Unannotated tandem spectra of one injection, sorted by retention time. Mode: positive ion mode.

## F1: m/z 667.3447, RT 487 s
ProductMz	norm. int.
83.0490	3
86.1049	4
97.0986	3
99.0806	4
149.0579	8
157.1004	3
173.0965	3
175.0768	6
184.0690	11
221.1393	3
225.1082	4
259.1365	4
291.2350	3
325.1979	60
326.1977	5
333.2102	3
338.0990	3
355.1762	4
355.2801	19
356.2839	8
365.1339	100
365.2133	3
366.1388	15
367.1387	4
405.2458	4
451.2417	3
479.2556	3
567.2940	3
609.3416	5
632.3809	3
664.3727	3
664.4733	4
664.9387	3
665.3101	4
665.4407	5
665.4691	7

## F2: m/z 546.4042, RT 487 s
ProductMz	norm. int.
85.1024	3
107.0863	3
111.1193	4
121.0616	3
133.0901	2
139.0733	4
147.1216	3
171.1031	3
173.1175	3
189.1617	2
202.0713	3
213.1642	2
214.0798	4
217.1282	3
229.2321	2
233.0769	5
234.0722	6
249.1804	3
255.1475	3
261.1104	5
283.2664	2
298.2709	3
311.1179	2
311.2541	8
313.2114	3
318.2032	2
321.1947	3
330.2445	3
337.1066	41
337.2045	2
338.1013	6
377.2309	2
383.1940	3
427.7999	3
529.3830	3
546.4028	100

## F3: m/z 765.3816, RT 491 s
ProductMz	norm. int.
133.0840	2
184.0786	1
337.1013	14
338.1053	3
395.1996	1
449.2550	2
451.2646	100
452.2684	23
453.2676	5
762.4879	2

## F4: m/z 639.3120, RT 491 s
ProductMz	norm. int.
117.0562	3
133.1110	3
135.0880	3
139.0439	3
145.1019	4
163.0785	4
164.1156	4
176.1059	3
183.2151	3
209.0782	3
229.1725	3
268.1513	3
286.1830	3
288.2099	3
325.1965	100
325.2842	6
326.1993	21
326.2351	4
327.1140	3
327.1979	8
329.1593	3
335.1369	3
335.2198	3
337.0536	4
337.1029	70
338.1016	12
339.1129	3
339.2536	3
371.2528	3
411.3585	3
415.2603	3
451.2549	5
465.2557	3
527.8972	3
637.2852	5
637.4272	19

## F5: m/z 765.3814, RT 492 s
ProductMz	norm. int.
133.0870	2
184.0723	2
186.0779	2
337.1018	26
338.1061	6
449.2463	1
451.2653	100
452.2665	26
453.2693	3
479.2551	1
762.4695	1
763.4730	1

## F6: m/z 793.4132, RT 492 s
ProductMz	norm. int.
106.0388	2
133.0869	3
139.1125	2
149.0581	3
184.0715	2
213.1619	1
225.0696	2
243.0948	1
291.2266	2
299.1452	1
337.1053	3
338.1136	2
365.1339	60
366.1392	17
366.2333	2
367.1428	6
369.2966	8
395.2056	2
429.2976	2
446.2684	2
449.2499	2
450.2514	2
451.2659	100
452.2683	23
453.2737	4
477.3181	2
479.2577	4
480.2552	3
481.2007	2
635.3762	2
735.3629	2
775.5283	3
776.5377	4
783.5032	1
791.4598	2
791.5485	2

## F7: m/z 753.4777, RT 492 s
ProductMz	norm. int.
131.1011	2
142.1648	2
184.0719	20
185.1356	2
186.0803	2
187.1448	2
209.1453	2
265.1458	2
273.1771	3
325.1988	31
325.2673	3
326.2021	9
337.1084	5
361.1701	2
369.2969	2
381.2195	2
395.1963	3
398.2620	2
437.2130	2
437.2536	2
439.2876	2
449.2506	2
451.2640	100
452.2684	38
453.2771	6
509.2293	2
514.1940	2
571.4746	3
615.4210	2
616.4265	2
657.4762	2
750.4435	3
751.4473	7
751.5180	6
751.9308	4
753.4830	5

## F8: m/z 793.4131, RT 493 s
ProductMz	norm. int.
125.0062	2
151.1221	2
184.0721	4
205.1222	2
238.1436	2
247.2095	3
267.1174	2
267.2151	2
273.2367	3
293.1712	2
347.0811	2
347.3195	2
365.1332	70
366.1377	8
367.1425	5
369.2957	11
370.2946	2
407.1673	2
421.2762	2
435.2638	2
451.2649	100
451.3935	2
452.2690	20
453.2600	3
477.2426	6
479.2631	3
592.4868	2
653.3925	2
701.4117	2
775.5286	5
776.5482	2
789.5160	2
790.3436	2
790.4596	2
790.5604	2
791.4073	2

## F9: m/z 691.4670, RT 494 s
ProductMz	norm. int.
142.0914	4
144.0727	5
184.0680	9
195.0401	6
209.0924	5
222.1540	5
239.1228	5
261.1069	24
273.2385	10
337.0988	11
363.2206	4
365.1342	9
367.2942	5
379.2848	5
409.2940	4
433.1773	6
450.2659	4
451.2626	100
452.2648	44
455.1665	5
469.0478	4
480.4080	6
492.3874	4
510.4151	19
511.4163	6
511.4456	6
512.4277	6
513.4319	5
530.4362	8
605.3743	5
674.4617	4
682.9549	6
683.4604	5
685.4273	19
689.4199	10
689.4794	5

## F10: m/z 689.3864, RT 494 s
ProductMz	norm. int.
87.0778	5
101.0211	4
134.0862	5
149.0599	5
154.0849	24
163.0706	10
166.0810	5
172.1019	4
174.1393	5
177.1144	13
184.0690	8
199.0954	5
245.1172	4
261.1084	32
262.1088	5
291.1972	6
301.1105	4
335.1746	5
335.2137	5
337.1006	6
337.1259	5
365.1335	5
374.3174	5
375.3041	6
377.2052	5
377.2767	5
403.2403	6
441.2645	5
451.2653	100
452.2654	19
492.4178	7
510.4159	13
534.3943	5
686.4202	8
687.1340	4
687.4597	13

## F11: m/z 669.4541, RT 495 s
ProductMz	norm. int.
133.0881	7
141.1631	4
147.0797	3
163.0751	5
175.1530	3
177.1089	7
229.2123	4
241.2560	3
245.1384	3
250.0969	3
323.1501	3
325.1568	4
325.1973	51
326.1925	7
327.1997	3
337.1039	4
353.1349	3
365.1355	100
366.1400	21
369.2977	5
428.2761	3
433.1956	4
459.2760	4
474.2569	3
475.1750	4
565.2533	3
582.8526	3
594.3462	4
609.2980	3
655.5203	5
660.9376	5
661.4430	4
663.4188	5
663.9252	4
667.3237	3
667.4039	3

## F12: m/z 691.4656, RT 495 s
ProductMz	norm. int.
115.0774	10
133.0819	17
177.1106	13
184.0756	12
185.1904	15
188.0984	10
221.1375	11
249.0497	11
257.0681	15
259.2050	11
261.1111	16
265.1608	14
273.2399	16
281.1132	11
328.1593	13
337.1145	12
338.1030	12
339.1094	11
347.2522	10
365.1440	13
375.3569	11
404.1660	10
451.2633	100
452.2677	30
471.7818	11
492.4490	11
510.4126	38
511.3243	10
511.4194	16
547.3183	13
652.8795	11
682.9622	10
683.4466	19
685.4336	47
685.9373	18
689.4286	22

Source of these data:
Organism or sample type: Homo sapiens
Instrument: maXis
Study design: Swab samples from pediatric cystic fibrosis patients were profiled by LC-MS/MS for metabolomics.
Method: maXis LC-MS/MS
Clinical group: pediatric cystic fibrosis
Project: Pediatric CF samples
Tags: Cystic fibrosis, pediatric
